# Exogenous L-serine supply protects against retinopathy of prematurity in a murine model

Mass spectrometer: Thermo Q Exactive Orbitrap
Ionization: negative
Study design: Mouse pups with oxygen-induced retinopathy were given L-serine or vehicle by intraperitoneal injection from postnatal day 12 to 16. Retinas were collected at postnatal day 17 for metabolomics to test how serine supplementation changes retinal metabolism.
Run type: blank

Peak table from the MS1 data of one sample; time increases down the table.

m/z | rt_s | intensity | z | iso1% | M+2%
314.872 | 1120 | 5.6e3 | - | - | -
172.915 | 1121 | 2.7e4 | - | - | -
154.912 | 1121 | 1.0e4 | - | - | -
147.028 | 1121 | 1.0e4 | - | - | -
78.395 | 1123 | 5.9e3 | - | - | -
76.981 | 1124 | 8.4e3 | - | - | -
149.045 | 1125 | 8.3e3 | - | - | -
171.066 | 1125 | 7.7e3 | - | - | -
108.019 | 1125 | 7.6e3 | - | - | -
189.077 | 1125 | 6.6e3 | - | - | -
175.061 | 1125 | 5.9e3 | - | - | -
177.077 | 1125 | 5.4e3 | - | - | -
340.839 | 1127 | 1.7e4 | - | - | -
126.029 | 1127 | 8.4e3 | - | - | -
378.795 | 1127 | 6.1e3 | - | - | -
236.920 | 1127 | 6.1e3 | - | - | -
136.935 | 1128 | 1.7e4 | - | - | -
362.820 | 1128 | 8.2e3 | - | - | -
356.813 | 1128 | 6.4e3 | - | - | -
78.394 | 1128 | 5.5e3 | - | - | -
120.019 | 1129 | 3.1e4 | - | - | -
84.796 | 1129 | 5.9e3 | - | - | -
130.040 | 1134 | 9.1e3 | - | - | -
192.984 | 1135 | 6.3e3 | - | - | -
172.915 | 1136 | 2.8e4 | - | - | -
188.964 | 1136 | 2.2e4 | - | - | -
214.913 | 1140 | 8.7e3 | - | - | -
94.996 | 1142 | 3.4e4 | - | - | -
235.920 | 1142 | 6.8e3 | - | - | -
148.972 | 1143 | 1.7e4 | - | - | -
192.918 | 1143 | 8.3e3 | - | - | -
86.032 | 1143 | 5.4e3 | - | - | -
172.998 | 1145 | 2.1e4 | - | - | -
154.981 | 1145 | 1.1e4 | - | - | -
119.039 | 1145 | 9.8e3 | - | - | -
95.984 | 1145 | 6.0e3 | - | - | -
132.866 | 1146 | 1.6e4 | - | - | -
224.802 | 1146 | 5.8e3 | - | - | -
136.935 | 1147 | 1.8e4 | - | - | -
372.834 | 1147 | 5.4e3 | - | - | -
173.960 | 1149 | 6.6e3 | - | - | -
78.395 | 1151 | 6.1e3 | - | - | -
84.795 | 1153 | 5.9e3 | - | - | -
176.928 | 1154 | 2.0e4 | - | - | -
334.937 | 1154 | 1.8e4 | - | - | -
257.959 | 1154 | 7.8e3 | - | - | -
172.916 | 1156 | 2.8e4 | - | - | -
130.040 | 1156 | 1.2e4 | - | - | -
148.050 | 1156 | 1.2e4 | - | - | -
76.957 | 1156 | 7.6e3 | - | - | -
218.975 | 1157 | 1.2e4 | - | - | -
175.953 | 1157 | 1.0e4 | - | - | -
164.938 | 1157 | 6.1e3 | - | - | -
232.894 | 1158 | 7.0e3 | - | - | -
332.883 | 1160 | 7.7e3 | - | - | -
254.905 | 1161 | 1.4e4 | - | - | -
136.935 | 1163 | 1.8e4 | - | - | -
170.081 | 1164 | 6.5e3 | - | - | -
316.926 | 1164 | 5.8e3 | - | - | -
176.928 | 1165 | 2.0e4 | - | - | -
187.865 | 1165 | 1.3e4 | - | - | -
304.927 | 1167 | 2.3e4 | - | - | -
118.992 | 1167 | 1.0e4 | - | - | -
268.907 | 1168 | 1.3e4 | - | - | -
147.028 | 1168 | 9.8e3 | - | - | -
192.902 | 1170 | 1.3e4 | - | - | -
283.030 | 1170 | 6.4e3 | - | - | -
372.864 | 1170 | 5.5e3 | - | - | -
94.996 | 1172 | 3.4e4 | - | - | -
293.890 | 1174 | 3.0e4 | - | - | -
86.023 | 1174 | 6.4e3 | - | - | -
234.928 | 1175 | 9.2e3 | - | - | -
173.960 | 1175 | 6.7e3 | - | - | -
150.937 | 1178 | 1.6e4 | - | - | -
154.912 | 1179 | 1.1e4 | - | - | -
175.061 | 1179 | 9.8e3 | - | - | -
149.045 | 1179 | 7.2e3 | - | - | -
201.134 | 1179 | 6.9e3 | - | - | -
334.872 | 1179 | 6.5e3 | - | - | -
84.794 | 1179 | 5.9e3 | - | - | -
370.867 | 1181 | 2.4e4 | - | - | -
82.040 | 1181 | 1.2e4 | - | - | -
147.028 | 1181 | 9.8e3 | - | - | -
88.501 | 1181 | 5.7e3 | - | - | -
172.998 | 1182 | 2.1e4 | - | - | -
228.914 | 1182 | 2.0e4 | - | - | -
120.019 | 1186 | 2.9e4 | - | - | -
150.946 | 1186 | 8.4e3 | - | - | -
95.984 | 1186 | 5.6e3 | - | - | -
135.030 | 1186 | 5.5e3 | - | - | -
294.894 | 1187 | 6.2e3 | - | - | -
197.992 | 1189 | 3.1e4 | - | - | -
76.981 | 1189 | 8.3e3 | - | - | -
136.935 | 1190 | 1.8e4 | - | - | -
371.867 | 1190 | 7.6e3 | - | - | -
149.045 | 1190 | 7.3e3 | - | - | -
84.793 | 1190 | 6.9e3 | - | - | -
94.996 | 1192 | 3.1e4 | - | - | -
121.020 | 1192 | 6.8e3 | - | - | -
334.879 | 1192 | 6.6e3 | - | - | -
